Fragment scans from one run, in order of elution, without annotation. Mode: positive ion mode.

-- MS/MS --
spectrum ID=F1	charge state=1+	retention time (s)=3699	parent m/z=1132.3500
| m/e | height |
| :--- | :--- |
| 355.0302 | 29 |
| 501.3595 | 25 |
| 510.6112 | 34 |
| 529.3534 | 19 |
| 555.4172 | 16 |
| 557.6421 | 24 |
| 564.1118 | 20 |
| 615.4590 | 21 |
| 625.5679 | 23 |
| 630.8274 | 29 |
| 759.4714 | 17 |
| 760.5833 | 21 |
| 776.6466 | 15 |
| 797.5411 | 17 |
| 808.7229 | 20 |
| 824.9442 | 32 |
| 859.2529 | 24 |
| 902.6411 | 16 |
| 904.8868 | 18 |
| 909.0452 | 33 |
| 911.4442 | 21 |
| 918.8726 | 22 |
| 972.7941 | 19 |
| 1045.9938 | 15 |
| 1073.2001 | 39 |
| 1097.2300 | 19 |
| 1113.8817 | 100 |
| 1115.0697 | 60 |

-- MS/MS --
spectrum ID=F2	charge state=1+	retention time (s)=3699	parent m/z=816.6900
| m/e | height |
| :--- | :--- |
| 125.0000 | 4 |
| 184.0736 | 100 |
| 185.0773 | 26 |
| 186.0779 | 16 |

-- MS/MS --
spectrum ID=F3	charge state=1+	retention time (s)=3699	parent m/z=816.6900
| m/e | height |
| :--- | :--- |
| 183.9803 | 100 |
| 185.0109 | 28 |
| 186.0076 | 18 |
| 675.6499 | 3 |
| 756.6521 | 2 |
| 757.5515 | 5 |
| 773.5460 | 6 |
| 797.7544 | 10 |
| 798.7542 | 22 |

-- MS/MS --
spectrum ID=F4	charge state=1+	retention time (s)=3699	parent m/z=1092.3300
| m/e | height |
| :--- | :--- |
| 103.0773 | 80 |
| 152.0101 | 71 |
| 169.8122 | 68 |
| 180.8061 | 64 |
| 192.7742 | 68 |
| 214.2402 | 71 |
| 276.0348 | 74 |
| 292.1475 | 73 |
| 316.7357 | 99 |
| 319.1620 | 100 |
| 380.0904 | 68 |
| 380.1121 | 71 |
| 458.4197 | 83 |
| 478.2790 | 77 |
| 492.6638 | 76 |
| 553.7679 | 79 |
| 572.5500 | 69 |
| 614.5454 | 76 |
| 707.9404 | 76 |
| 736.8757 | 74 |
| 769.1255 | 89 |
| 1051.0027 | 77 |

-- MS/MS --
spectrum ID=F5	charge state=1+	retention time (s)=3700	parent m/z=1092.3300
| m/e | height |
| :--- | :--- |
| 1043.2478 | 2 |
| 1092.3308 | 100 |

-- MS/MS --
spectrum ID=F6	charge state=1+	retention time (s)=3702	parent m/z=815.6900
| m/e | height |
| :--- | :--- |
| 184.0547 | 100 |
| 185.0181 | 22 |
| 186.0500 | 4 |
| 796.7434 | 8 |
| 797.7426 | 20 |

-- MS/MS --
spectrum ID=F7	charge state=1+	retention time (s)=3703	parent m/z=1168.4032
| m/e | height |
| :--- | :--- |
| 341.4243 | 22 |
| 429.2203 | 24 |
| 521.5349 | 23 |
| 542.3320 | 23 |
| 586.6205 | 28 |
| 622.6675 | 23 |
| 625.8273 | 31 |
| 663.4763 | 21 |
| 720.4125 | 27 |
| 835.7888 | 36 |
| 848.5432 | 26 |
| 940.0723 | 40 |
| 957.7383 | 25 |
| 988.0961 | 21 |
| 1052.4663 | 35 |
| 1053.9747 | 30 |
| 1069.7882 | 37 |
| 1070.7251 | 37 |
| 1074.9009 | 44 |
| 1084.8494 | 20 |
| 1109.2006 | 51 |
| 1126.4177 | 30 |
| 1127.9380 | 35 |
| 1133.7330 | 71 |
| 1136.1417 | 22 |
| 1149.2731 | 20 |
| 1151.1367 | 100 |
| 1151.9089 | 93 |

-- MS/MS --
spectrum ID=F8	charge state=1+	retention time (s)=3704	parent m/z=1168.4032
| m/e | height |
| :--- | :--- |
| 541.3744 | 13 |
| 555.9910 | 11 |
| 586.5328 | 23 |
| 712.8400 | 13 |
| 770.2546 | 18 |
| 781.7177 | 11 |
| 809.7572 | 17 |
| 845.6166 | 19 |
| 854.2673 | 14 |
| 912.8572 | 13 |
| 1012.7094 | 29 |
| 1013.6893 | 11 |
| 1034.6328 | 13 |
| 1037.2054 | 18 |
| 1039.0393 | 12 |
| 1068.6722 | 100 |
| 1069.6416 | 52 |
| 1073.5282 | 10 |
| 1085.5690 | 25 |
| 1106.2251 | 11 |
| 1108.8879 | 27 |
| 1109.9537 | 17 |
| 1113.1229 | 12 |
| 1123.6016 | 19 |
| 1150.0034 | 71 |
| 1151.0212 | 56 |
| 1152.0510 | 15 |
| 1159.0814 | 15 |

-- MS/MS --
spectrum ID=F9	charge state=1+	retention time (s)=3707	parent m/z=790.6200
| m/e | height |
| :--- | :--- |
| 184.0283 | 97 |
| 184.9970 | 25 |
| 186.0163 | 13 |
| 237.0492 | 3 |
| 605.5607 | 100 |
| 606.4838 | 3 |
| 649.5936 | 10 |
| 747.5483 | 5 |
| 771.8613 | 3 |
| 772.8337 | 9 |
| 773.7363 | 2 |

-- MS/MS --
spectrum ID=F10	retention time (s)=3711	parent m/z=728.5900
| m/e | height |
| :--- | :--- |
| 227.1719 | 3 |
| 293.1874 | 8 |
| 311.2274 | 13 |
| 337.3796 | 2 |
| 339.3060 | 3 |
| 364.2720 | 8 |
| 365.3257 | 3 |
| 383.3523 | 100 |
| 390.3044 | 20 |
| 392.3162 | 10 |
| 455.3551 | 14 |
| 587.6396 | 3 |
| 623.5552 | 13 |
| 630.6440 | 4 |
| 669.5245 | 8 |
| 710.6396 | 8 |
| 711.6292 | 21 |

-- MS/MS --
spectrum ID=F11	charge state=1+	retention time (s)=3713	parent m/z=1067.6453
| m/e | height |
| :--- | :--- |
| 731.2688 | 2 |
| 787.3317 | 22 |
| 843.3955 | 97 |
| 899.4581 | 100 |
| 955.5205 | 89 |
| 1011.5828 | 13 |

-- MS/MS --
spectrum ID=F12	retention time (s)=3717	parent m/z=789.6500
| m/e | height |
| :--- | :--- |
| 183.9738 | 100 |
| 184.9768 | 23 |
| 185.9957 | 5 |
| 604.6165 | 4 |
| 733.4249 | 4 |
| 771.7726 | 13 |

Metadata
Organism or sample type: Mus musculus
Acquired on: LTQ Orbitrap Velos
Preparation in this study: MPLEx chloroform/methanol extraction of homogenized lung; lipid (organic) phase analyzed by LC-MS/MS on LTQ Orbitrap Velos, positive mode.
Method: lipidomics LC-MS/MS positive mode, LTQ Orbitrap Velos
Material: lung
Time: 1 days
Study: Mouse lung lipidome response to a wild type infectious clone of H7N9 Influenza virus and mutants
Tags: omics, lipidomics, H7N9
